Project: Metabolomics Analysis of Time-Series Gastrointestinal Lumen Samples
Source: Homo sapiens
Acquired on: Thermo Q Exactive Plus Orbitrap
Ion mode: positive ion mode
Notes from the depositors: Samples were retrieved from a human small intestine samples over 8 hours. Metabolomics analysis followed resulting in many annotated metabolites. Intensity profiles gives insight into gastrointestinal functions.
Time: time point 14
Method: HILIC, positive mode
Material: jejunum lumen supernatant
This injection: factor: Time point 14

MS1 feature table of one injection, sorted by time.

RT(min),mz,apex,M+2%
9.01,90.0916,6.0e5,-
9.02,72.0810,1.6e6,-
9.02,555.2901,7.1e5,-
9.02,381.0805,3.5e5,-
9.02,600.3733,2.8e5,-
9.03,118.0655,2.2e6,-
9.03,83.0606,6.7e5,-
9.03,301.1515,3.7e5,-
9.03,90.0916,6.3e5,-
9.03,340.1990,3.1e5,-
9.04,118.0654,2.1e6,-
9.04,293.0852,6.4e5,-
9.04,367.1602,2.7e5,-
9.05,118.0866,2.1e6,-
9.05,163.1333,8.9e5,-
9.05,394.1710,8.8e5,-
9.05,324.1663,3.9e5,-
9.06,102.1280,1.8e6,-
9.06,77.0388,1.4e6,-
9.06,372.1888,8.5e5,-
9.06,325.1138,6.7e5,-
9.06,163.0606,4.3e5,-
9.06,97.0287,4.0e5,-
9.06,252.1084,3.2e5,-
9.06,145.0500,2.9e5,-
9.07,707.2237,1.8e6,11
9.07,115.1233,8.9e5,-
9.07,343.1246,8.0e5,-
9.07,455.2263,3.8e5,-
9.07,650.8560,2.6e5,-
9.07,131.1295,1.6e6,-
9.07,237.0911,1.2e6,-
9.07,85.0287,5.2e5,-
9.07,326.1833,2.8e5,-
9.08,541.1754,6.2e5,-
9.08,205.0827,3.6e5,-
9.09,88.1123,5.8e5,-
9.09,607.3214,4.1e5,-
9.11,77.0388,1.6e6,-
9.11,60.0448,5.8e5,-
9.11,275.1359,1.0e6,-
9.11,297.1179,9.3e5,-
9.11,581.3057,7.9e5,-
9.11,586.3577,5.3e5,-
9.11,293.6824,4.3e5,-
9.11,283.1022,3.2e5,-
9.12,358.1732,2.1e6,-
9.12,569.3240,1.0e6,-
9.12,115.1233,8.3e5,-
9.12,380.1552,7.3e5,-
9.12,90.0916,6.5e5,-
9.12,239.1400,3.0e5,-
9.13,237.0351,4.5e5,-
9.13,114.1110,2.6e5,-
9.13,469.2419,2.5e5,-
9.13,133.0612,2.4e5,-
9.14,356.1938,3.1e5,-
9.15,223.0754,1.6e6,-
9.15,177.0875,1.0e6,-
9.15,497.1984,8.1e5,-
9.15,475.2160,6.3e5,-
9.15,245.0576,4.3e5,-
9.15,249.1088,2.9e5,-
9.15,256.0913,2.7e5,-
9.15,497.1490,2.7e5,-
9.15,234.1095,2.5e5,-
9.15,118.0865,2.1e6,-
9.15,367.1222,1.0e6,-
9.16,117.1389,3.6e5,-
9.17,291.0695,1.7e6,-
9.17,218.1142,1.3e6,-
9.17,286.1141,4.1e5,-
9.17,240.0963,3.9e5,-
9.18,118.0654,2.4e6,-
9.18,248.1249,1.3e6,-
9.18,115.1233,7.9e5,-
9.18,459.2938,3.3e5,-
9.19,260.1978,1.3e6,-
9.19,484.2528,1.1e6,-
9.19,267.1018,4.0e5,-
9.19,504.1936,3.8e5,-
9.19,317.2193,2.8e5,-
9.19,509.1491,2.1e6,-
9.19,214.0356,5.4e5,-
9.19,214.1504,5.2e5,-
9.19,223.1446,3.0e5,-
9.19,532.2251,2.8e5,-
9.19,506.2346,2.5e5,-
9.20,86.0966,5.4e5,-
9.20,103.1233,2.5e5,-
9.20,485.2421,2.4e5,-
9.21,75.1000,1.1e6,-
9.21,333.1414,2.7e5,-
9.21,355.1233,2.4e5,-
9.22,206.1526,8.3e5,-
9.23,122.0968,8.3e5,-
9.23,84.0446,2.7e5,-
9.23,226.0804,1.5e6,-
9.23,187.0718,9.1e5,-
9.23,186.0879,8.4e5,-
9.23,231.0991,3.2e5,-
9.23,203.1395,2.7e5,-
9.24,88.0759,2.5e6,-
9.24,207.0982,8.0e5,-
9.24,249.1088,4.9e5,-
9.24,444.2829,3.9e5,-
9.24,278.1542,3.5e5,-
9.25,116.1073,8.6e5,-
9.25,331.1622,3.3e5,-
9.26,205.0826,6.6e5,-
9.26,301.1515,3.6e5,-
9.26,286.1644,2.8e5,-
9.26,535.2890,2.3e6,7
9.26,274.1882,1.7e6,-
9.26,394.1709,5.7e5,-
9.26,571.3216,5.7e5,-
9.26,88.1123,5.6e5,-
9.26,340.1235,3.2e5,-
9.26,70.0654,2.4e5,-
9.28,256.0912,3.5e5,-
9.29,163.0718,1.2e6,-
9.29,234.1092,9.4e5,-
9.29,327.1285,5.0e5,-
9.30,118.0654,2.3e6,-
9.30,72.0811,1.8e6,-
9.30,248.1249,1.3e6,-
9.30,85.0287,3.9e5,-
9.30,97.0288,3.0e5,-
9.31,305.1464,1.5e6,-
9.31,346.1731,8.5e5,-
9.31,255.1459,7.0e5,-
9.31,239.1399,6.0e5,-
9.31,750.3874,4.2e5,-
9.31,551.2389,3.4e5,-
9.31,175.1446,1.5e6,-
9.31,122.0968,8.6e5,-
9.31,214.1467,6.3e5,-
9.31,109.0287,5.2e5,-
9.31,375.6974,4.8e5,-
9.31,389.2405,3.4e5,-
9.31,407.2335,3.3e5,-
9.31,356.1937,2.4e5,-
9.32,276.1199,2.2e6,-
9.32,69.0337,9.9e5,-
9.32,99.0443,6.3e5,-
9.32,349.1728,4.7e5,-
9.32,487.1671,3.5e5,-
9.32,252.1084,2.9e5,-
9.32,307.1034,2.6e5,-
9.32,275.1357,2.6e5,-
9.33,145.0500,2.4e6,-
9.33,343.1245,1.7e6,-
9.33,550.2359,1.5e6,-
9.33,342.1405,1.4e6,40
9.33,505.1776,1.2e6,-
9.33,289.0927,9.1e5,-
9.33,163.0605,8.0e5,-
9.33,180.0872,6.0e5,-
9.33,287.1246,6.0e5,-
9.33,802.3438,4.4e5,-
9.33,309.1301,4.1e5,-
9.33,168.0660,3.6e5,-
9.33,271.0821,3.3e5,-
9.33,259.0821,2.8e5,-
9.33,162.0766,2.7e5,-
9.33,204.0874,2.4e5,-
9.34,281.6594,1.1e6,-
9.34,641.2345,8.4e5,-
9.34,562.3111,7.4e5,-
9.34,277.1039,7.0e5,-
9.34,371.6913,5.5e5,-
9.34,190.0829,3.3e5,-
9.34,209.1292,1.5e6,-
9.34,259.1297,6.0e5,-
9.34,286.2133,2.7e5,-
9.35,97.0287,2.0e6,-
9.36,137.0641,2.4e6,-
9.36,102.1280,1.7e6,-
9.36,75.1000,1.1e6,-
9.36,90.0916,8.9e5,-
9.36,347.2301,5.0e5,-
9.36,365.1679,4.5e5,-
9.36,304.1625,3.0e5,-
9.36,130.0867,2.6e5,-
9.36,84.0810,2.5e5,-
9.36,91.0584,2.4e5,-
9.37,360.1510,9.5e5,-
9.37,116.1073,8.6e5,-
9.37,365.1064,6.6e5,-
9.37,388.1827,4.9e5,-
9.37,214.0310,4.7e5,-
9.38,274.1882,1.3e6,-
9.38,338.1833,1.2e6,-
9.38,448.2052,5.2e5,-
9.38,214.1503,4.4e5,-
9.38,259.1410,3.1e5,-
9.38,187.1448,2.4e5,-
9.38,89.1076,1.8e6,-
9.38,225.1240,1.7e6,-
9.38,505.2274,4.1e5,-
9.39,88.0759,2.5e6,-
9.39,235.0935,2.9e5,-
9.40,102.1280,1.6e6,-
9.40,417.1615,1.4e6,-
9.40,255.1083,1.1e6,-
9.40,505.2616,9.1e5,-
9.40,553.2182,7.7e5,-
9.40,855.2982,5.2e5,-
9.40,455.1173,3.6e5,-
9.40,429.2105,2.8e5,-
9.40,163.0606,2.7e5,-
9.41,650.2634,2.7e5,-
9.41,163.0719,2.6e5,-
9.42,262.1043,7.1e5,-
9.42,204.0986,6.2e5,-
9.42,156.0773,2.0e6,-
9.42,253.0861,4.2e5,-
9.42,503.7528,4.0e5,-
9.42,295.0967,3.8e5,-
9.42,227.1034,3.0e5,-
9.43,436.2415,1.5e6,-
9.43,420.1888,4.9e5,-
9.43,641.2343,4.7e5,-
9.43,597.8004,4.2e5,-
9.43,403.2562,2.8e5,-
9.43,310.1144,2.4e5,-
9.44,118.0654,2.2e6,-
9.44,325.1139,1.6e6,-
9.44,310.1771,9.6e5,-
9.44,305.1464,7.7e5,-
9.44,97.0287,7.5e5,-
9.44,347.2300,5.9e5,-
9.44,440.2264,2.9e5,-
9.44,285.1385,2.6e5,-
9.45,258.1094,1.0e6,-
9.45,127.0393,9.6e5,-
9.45,257.1251,8.1e5,-
9.45,343.1246,5.1e5,-
9.45,145.0500,5.0e5,-
9.45,312.1676,4.7e5,-
9.45,505.1780,2.8e5,-
9.46,102.1280,1.7e6,-
9.46,550.2358,1.3e6,6
9.46,280.0972,7.9e5,-
9.46,198.0769,3.0e5,-
9.46,397.2386,7.5e5,-
9.46,360.1510,7.3e5,-
9.46,161.1289,6.9e5,-
9.46,388.1825,4.6e5,-
9.46,486.2321,2.8e5,-
9.47,77.0388,1.6e6,-
9.47,297.1178,3.0e5,-
9.48,276.1199,1.5e6,-
9.48,365.1064,6.9e5,-
9.48,147.1245,4.1e5,-
9.48,348.1429,2.6e5,-
9.48,446.2739,2.4e5,-
9.49,510.7605,8.8e5,-
9.49,766.3701,7.1e5,-
9.50,110.0716,6.0e5,-
9.50,469.1542,3.0e5,-
9.50,118.0654,2.5e6,-
9.50,139.1234,1.6e6,-
9.50,260.1725,2.4e5,-
9.51,235.0934,4.3e5,-
9.52,256.0912,3.9e5,-
9.53,122.0967,7.9e5,-
9.53,193.0824,6.9e5,-
9.53,205.1555,2.5e5,-
9.54,102.1280,1.7e6,-
9.54,190.0828,5.9e5,-
9.54,375.2249,4.5e5,-
9.54,212.0652,3.6e5,-
9.54,283.1023,3.5e5,-
9.54,178.0594,2.6e5,-
9.54,261.1202,8.7e5,-
9.54,542.3059,2.5e5,-
9.55,220.0935,1.1e6,-
9.55,83.0606,7.5e5,-
9.55,242.0753,3.1e5,-
9.55,587.3162,2.8e5,-
9.55,183.0909,2.6e5,-
9.55,114.0967,2.6e5,-
9.56,110.0716,1.7e6,-
9.56,160.1023,1.4e6,-
9.56,115.1030,1.2e6,-
9.56,428.1774,5.9e5,-
9.56,342.1405,3.9e5,-
9.57,90.0916,1.2e6,-
9.57,550.2358,1.1e6,-
9.57,404.2516,9.9e5,-
9.57,386.1669,9.1e5,-
9.57,273.1761,6.1e5,-
9.57,85.0286,3.0e5,-
9.57,406.1946,2.7e5,-
9.57,234.1820,1.2e6,-
9.57,413.2155,3.2e5,-
9.57,70.0653,3.2e5,-
9.57,661.8301,2.4e5,-
9.59,111.0920,2.0e6,-
9.59,214.0329,6.4e5,-
9.60,176.1165,2.2e6,-
9.60,356.2755,1.0e6,-
9.60,197.1017,7.9e5,-
9.60,88.1123,6.5e5,-
9.60,371.2137,4.3e5,-
9.60,183.1609,3.3e5,-
9.60,134.1180,3.2e5,-
9.61,130.0978,5.8e5,-
9.61,158.0929,5.8e5,-
9.61,116.0709,5.2e5,-
9.61,191.0666,2.9e5,-
9.61,72.0810,2.5e6,-
9.61,139.1234,1.6e6,-
9.61,214.0712,2.6e5,-
9.62,220.0937,2.8e5,-
9.63,329.1941,1.3e6,-
9.63,257.1251,9.2e5,-
9.63,446.2619,2.7e5,-
9.64,102.1280,1.8e6,-
9.64,85.0286,1.4e6,-
9.64,325.1138,1.3e6,-
9.64,97.0287,1.2e6,-
9.64,550.2359,9.8e5,-
9.64,110.0716,9.7e5,-
9.64,343.1246,8.3e5,-
9.64,127.0393,7.1e5,-
9.64,145.0500,5.5e5,-
9.64,163.0606,5.3e5,-
9.64,315.2036,5.2e5,-
9.64,505.1775,4.2e5,-
9.64,339.6650,3.8e5,-
9.64,411.7465,3.6e5,-
9.64,342.1405,3.3e5,-
9.65,294.1619,5.5e5,-
9.65,587.3161,3.4e5,-
9.65,175.1604,4.1e5,-
9.66,651.2839,1.7e6,10
9.66,163.1333,9.6e5,-
9.66,659.3338,4.1e5,-
9.66,247.1046,4.1e5,-
9.66,246.1821,2.5e5,-
9.67,129.1026,1.3e6,-
9.67,92.1312,1.1e6,-
9.67,154.1572,6.7e5,-
9.67,148.1105,5.7e5,-
9.67,317.1943,3.8e5,-
9.67,91.1250,3.3e5,-
9.68,169.0952,8.0e5,-
9.68,389.1790,3.3e5,-
9.69,301.1880,1.2e6,-
9.69,411.1610,2.8e5,-
9.69,303.1132,2.7e5,-
9.70,118.0654,2.1e6,-
9.70,111.0920,2.1e6,-
9.70,90.0916,1.4e6,-
9.70,115.1233,7.6e5,-
9.70,381.1892,6.8e5,-
9.70,318.2036,3.5e5,-
9.70,403.1946,2.9e5,-
9.71,367.1735,1.1e6,-
9.71,214.0359,4.6e5,-
9.71,277.1152,3.4e5,-
9.71,133.0976,2.5e5,-
9.72,88.0761,2.3e6,-
9.72,122.0968,7.4e5,-
9.72,72.0779,3.7e5,-
9.73,118.0655,2.1e6,-
9.73,117.0995,1.6e6,-
9.73,518.1735,4.0e5,-
9.73,523.1281,2.8e5,-
9.74,139.1234,1.4e6,-
9.74,285.1204,3.9e5,-
9.74,221.0775,3.2e5,-
9.75,102.1280,1.7e6,-
9.76,358.1733,3.4e5,-
9.76,333.6648,3.5e5,-
9.77,284.1363,1.3e6,-
9.78,218.1505,1.8e6,-
9.79,102.1280,1.8e6,-
9.79,243.1096,1.6e6,-
9.79,75.1000,1.1e6,-
9.79,85.0286,7.4e5,-
9.79,214.1485,6.0e5,-
9.79,145.0500,2.9e5,-
9.79,497.2846,2.4e5,-
9.80,77.0387,1.8e6,-
9.80,319.1622,1.7e6,-
9.80,358.2095,1.2e6,-
9.80,214.1023,1.1e6,-
9.80,325.1138,6.3e5,-
9.80,127.0393,5.5e5,-
9.80,97.0287,4.9e5,-
9.80,712.2894,3.3e5,-
9.80,342.1405,3.2e5,-
9.81,304.1877,1.3e6,-
9.81,416.2152,4.0e5,-
9.81,434.2259,4.0e5,-
9.81,627.3377,3.6e5,-
9.81,214.0355,5.1e5,-
